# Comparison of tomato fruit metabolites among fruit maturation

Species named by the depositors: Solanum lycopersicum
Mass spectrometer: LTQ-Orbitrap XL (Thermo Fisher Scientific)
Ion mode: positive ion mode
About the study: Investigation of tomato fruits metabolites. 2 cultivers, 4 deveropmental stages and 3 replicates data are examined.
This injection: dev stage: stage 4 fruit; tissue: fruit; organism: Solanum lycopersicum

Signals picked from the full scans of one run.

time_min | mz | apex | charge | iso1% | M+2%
2.62 | 577.903 | 1.2e5 | - | - | -
2.62 | 192.066 | 1.0e5 | - | - | -
2.62 | 577.969 | 8.1e4 | - | - | -
2.62 | 577.763 | 7.0e4 | - | - | -
2.64 | 327.078 | 1.8e5 | - | - | -
2.64 | 144.066 | 1.4e5 | - | - | -
2.64 | 250.039 | 8.6e4 | - | - | -
2.66 | 265.023 | 5.0e4 | - | - | -
2.68 | 167.084 | 2.7e5 | - | - | -
2.68 | 578.018 | 6.8e4 | - | - | -
2.68 | 577.995 | 6.8e4 | - | - | -
2.68 | 578.080 | 5.1e4 | - | - | -
2.70 | 328.139 | 1.4e5 | - | - | -
2.70 | 349.098 | 9.0e4 | - | - | -
2.70 | 578.105 | 7.6e4 | - | - | -
2.70 | 578.032 | 7.4e4 | - | - | -
2.70 | 106.050 | 4.4e4 | - | - | -
2.72 | 382.186 | 1.6e5 | 1 | 21 | -
2.72 | 458.202 | 4.2e4 | - | - | -
2.74 | 209.128 | 1.7e5 | 1 | 13 | -
2.74 | 578.218 | 4.2e4 | - | - | -
2.76 | 199.097 | 1.2e5 | - | - | -
2.76 | 310.129 | 7.1e4 | - | - | -
2.76 | 253.155 | 5.7e4 | - | - | -
2.76 | 578.195 | 4.3e4 | - | - | -
2.78 | 120.066 | 1.2e5 | - | - | -
2.78 | 234.134 | 7.8e4 | - | - | -
2.80 | 142.993 | 5.2e5 | - | - | -
2.80 | 184.019 | 4.3e5 | - | - | -
2.80 | 128.071 | 4.3e5 | - | - | -
2.80 | 578.070 | 4.9e4 | - | - | -
2.82 | 262.165 | 4.5e4 | - | - | -
2.84 | 229.077 | 2.8e5 | - | - | -
2.84 | 578.012 | 5.5e4 | - | - | -
2.86 | 342.141 | 1.6e5 | 1 | 15 | -
2.88 | 134.045 | 1.2e5 | - | - | -
2.88 | 327.081 | 7.8e4 | - | - | -
2.88 | 298.115 | 6.9e4 | - | - | -
2.88 | 284.018 | 4.2e4 | - | - | -
2.91 | 103.112 | 1.6e5 | - | - | -
2.91 | 370.153 | 1.3e5 | 1 | 12 | -
2.93 | 180.087 | 1.7e5 | - | - | -
2.93 | 199.308 | 7.9e4 | - | - | -
2.93 | 175.119 | 4.9e4 | - | - | -
2.93 | 149.060 | 4.4e4 | - | - | -
2.95 | 578.245 | 4.6e4 | - | - | -
2.97 | 113.060 | 1.2e5 | - | - | -
2.97 | 310.150 | 7.9e4 | - | - | -
2.97 | 210.061 | 6.3e4 | - | - | -
2.97 | 131.070 | 4.4e4 | - | - | -
3.00 | 198.097 | 1.1e5 | - | - | -
3.00 | 577.970 | 4.3e4 | - | - | -
3.02 | 251.034 | 4.7e4 | - | - | -
3.04 | 102.055 | 4.9e5 | 1 | 6 | -
3.06 | 104.107 | 6.0e4 | - | - | -
3.09 | 121.122 | 2.7e5 | - | - | -
3.09 | 203.139 | 1.3e5 | - | - | -
3.09 | 251.139 | 6.7e4 | - | - | -
3.09 | 227.103 | 6.3e4 | - | - | -
3.09 | 129.127 | 5.3e4 | - | - | -
3.09 | 193.034 | 4.8e4 | - | - | -
3.11 | 199.310 | 7.0e4 | - | - | -
3.13 | 578.261 | 6.0e4 | - | - | -
3.13 | 235.111 | 5.0e4 | - | - | -
3.13 | 178.036 | 4.2e4 | - | - | -
3.16 | 380.149 | 4.4e5 | 1 | 15 | -
3.16 | 189.106 | 4.0e4 | - | - | -
3.18 | 145.050 | 5.0e5 | - | - | -
3.18 | 141.959 | 2.0e5 | - | - | -
3.18 | 138.055 | 1.9e5 | - | - | -
3.20 | 327.067 | 5.2e4 | - | - | -
3.22 | 221.092 | 9.2e4 | - | - | -
3.22 | 130.526 | 6.2e4 | - | - | -
3.24 | 100.112 | 4.4e5 | 1 | 7 | -
3.24 | 327.076 | 5.3e4 | - | - | -
3.24 | 578.061 | 4.5e4 | - | - | -
3.29 | 171.102 | 7.7e4 | - | - | -
3.29 | 119.016 | 5.4e4 | - | - | -
3.33 | 128.071 | 4.4e5 | - | - | -
3.33 | 100.076 | 5.4e4 | - | - | -
3.33 | 578.000 | 5.2e4 | - | - | -
3.35 | 111.044 | 6.9e4 | - | - | -
3.35 | 327.084 | 6.4e4 | - | - | -
3.42 | 145.050 | 4.9e5 | - | - | -
3.42 | 122.096 | 3.3e5 | - | - | -
3.42 | 103.112 | 1.9e5 | 1 | 10 | -
3.42 | 327.090 | 6.6e4 | - | - | -
3.47 | 105.070 | 5.6e5 | - | - | -
3.49 | 128.071 | 4.7e5 | - | - | -
3.49 | 127.039 | 4.3e5 | - | - | -
3.49 | 139.075 | 5.2e4 | - | - | -
3.49 | 199.060 | 5.1e4 | 3 | 39 | -
3.49 | 578.032 | 4.7e4 | - | - | -
3.49 | 577.920 | 4.2e4 | - | - | -
3.49 | 578.067 | 4.0e4 | - | - | -
3.51 | 199.310 | 7.0e4 | - | - | -
3.51 | 327.096 | 6.4e4 | - | - | -
3.51 | 229.143 | 4.1e4 | - | - | -
3.51 | 578.207 | 4.0e4 | - | - | -
3.54 | 145.050 | 5.3e5 | - | - | -
3.54 | 220.118 | 1.3e5 | - | - | -
3.54 | 171.138 | 4.3e4 | - | - | -
3.56 | 120.081 | 4.8e5 | - | - | -
3.58 | 359.104 | 4.0e5 | 1 | 14 | -
3.58 | 134.987 | 6.9e4 | - | - | -
3.58 | 109.101 | 4.8e4 | - | - | -
3.60 | 195.088 | 3.6e5 | - | - | -
3.62 | 118.086 | 2.4e5 | - | - | -
3.62 | 187.097 | 7.7e4 | - | - | -
3.62 | 327.083 | 6.3e4 | - | - | -
3.65 | 142.086 | 7.4e4 | - | - | -
3.65 | 199.312 | 7.0e4 | - | - | -
3.65 | 578.045 | 5.8e4 | - | - | -
3.65 | 272.095 | 5.3e4 | - | - | -
3.65 | 146.053 | 4.0e4 | - | - | -
3.67 | 151.075 | 9.2e4 | - | - | -
3.67 | 101.060 | 8.6e4 | - | - | -
3.67 | 578.090 | 4.1e4 | - | - | -
3.69 | 199.314 | 6.3e4 | - | - | -
3.72 | 169.086 | 1.6e5 | - | - | -
3.72 | 109.065 | 5.0e4 | - | - | -
3.72 | 255.159 | 4.3e4 | - | - | -
3.74 | 327.101 | 7.0e4 | - | - | -
3.76 | 145.050 | 4.6e5 | - | - | -
3.76 | 158.003 | 3.4e5 | 1 | 6 | -
3.79 | 227.139 | 1.3e5 | - | - | -
3.79 | 123.055 | 8.1e4 | - | - | -
3.81 | 181.122 | 4.5e4 | - | - | -
3.81 | 578.184 | 4.4e4 | - | - | -
3.83 | 127.112 | 8.1e4 | - | - | -
3.83 | 578.123 | 4.9e4 | - | - | -
3.86 | 145.050 | 5.1e5 | - | - | -
3.86 | 102.055 | 4.8e5 | - | - | -
3.86 | 127.039 | 4.7e5 | - | - | -
3.86 | 199.315 | 7.0e4 | - | - | -
3.86 | 254.102 | 5.4e4 | - | - | -
3.86 | 318.191 | 4.4e4 | - | - | -
3.86 | 185.117 | 4.1e4 | - | - | -
3.90 | 311.124 | 9.0e4 | - | - | -
3.95 | 220.060 | 4.4e4 | - | - | -
3.98 | 153.127 | 7.1e4 | - | - | -
3.98 | 578.152 | 4.9e4 | - | - | -
4.00 | 232.154 | 4.5e4 | - | - | -
4.00 | 578.062 | 4.3e4 | 3 | 81 | -
4.02 | 145.050 | 5.2e5 | - | - | -
4.02 | 125.986 | 1.3e5 | - | - | -
4.02 | 181.086 | 7.0e4 | - | - | -
4.02 | 578.176 | 4.5e4 | - | - | -
4.10 | 327.088 | 5.0e4 | - | - | -
4.10 | 130.526 | 4.4e4 | - | - | -
4.12 | 145.050 | 5.0e5 | - | - | -
4.12 | 102.055 | 4.8e5 | - | - | -
4.12 | 111.080 | 5.1e4 | - | - | -
4.12 | 327.098 | 4.4e4 | - | - | -
4.14 | 183.102 | 7.4e4 | - | - | -
4.17 | 578.058 | 4.8e4 | - | - | -
4.19 | 204.123 | 4.8e4 | - | - | -
4.22 | 327.082 | 6.6e4 | - | - | -
4.26 | 113.133 | 1.2e5 | - | - | -
4.26 | 199.315 | 6.8e4 | - | - | -
4.31 | 578.022 | 4.9e4 | - | - | -
4.31 | 542.202 | 4.7e4 | - | - | -
4.36 | 291.107 | 3.6e5 | 1 | 14 | -
4.36 | 129.055 | 3.2e5 | 1 | 7 | -
4.36 | 336.165 | 6.4e4 | - | - | -
4.41 | 177.034 | 5.7e4 | - | - | -
4.43 | 327.112 | 6.2e4 | - | - | -
4.43 | 577.911 | 4.2e4 | - | - | -
4.48 | 132.102 | 5.8e5 | - | - | -
4.48 | 394.164 | 1.6e5 | 1 | 20 | -
4.48 | 235.184 | 4.4e4 | - | - | -
4.48 | 578.127 | 4.0e4 | - | - | -
4.50 | 235.175 | 4.1e4 | - | - | -
4.53 | 230.033 | 5.0e4 | - | - | -
4.55 | 239.139 | 9.5e4 | 1 | 17 | -
4.55 | 384.059 | 6.6e4 | - | - | -
4.58 | 327.087 | 6.7e4 | - | - | -
4.58 | 578.256 | 4.7e4 | - | - | -
4.60 | 199.316 | 7.3e4 | - | - | -
4.60 | 327.096 | 6.4e4 | - | - | -
4.63 | 127.112 | 8.3e4 | - | - | -
4.65 | 318.155 | 2.0e5 | 1 | 14 | -
4.70 | 132.102 | 5.0e5 | - | - | -
4.70 | 120.081 | 3.5e5 | - | - | -
4.73 | 199.318 | 6.3e4 | - | - | -
4.78 | 248.149 | 1.8e5 | - | - | -
4.78 | 103.112 | 1.6e5 | - | - | -
4.80 | 578.409 | 4.2e4 | - | - | -
4.83 | 327.091 | 5.7e4 | - | - | -
4.83 | 262.128 | 5.3e4 | - | - | -
4.88 | 327.099 | 6.0e4 | - | - | -
4.90 | 631.198 | 1.0e5 | 1 | 39 | -
4.90 | 135.102 | 7.4e4 | - | - | -
4.90 | 469.145 | 5.0e4 | - | - | -
4.90 | 578.197 | 4.0e4 | - | - | -
4.93 | 382.171 | 5.3e5 | 1 | 17 | -
4.93 | 220.118 | 4.4e5 | 1 | 10 | -
4.93 | 145.050 | 4.3e5 | - | - | -
4.93 | 127.039 | 3.8e5 | - | - | -
4.93 | 342.176 | 5.7e4 | - | - | -
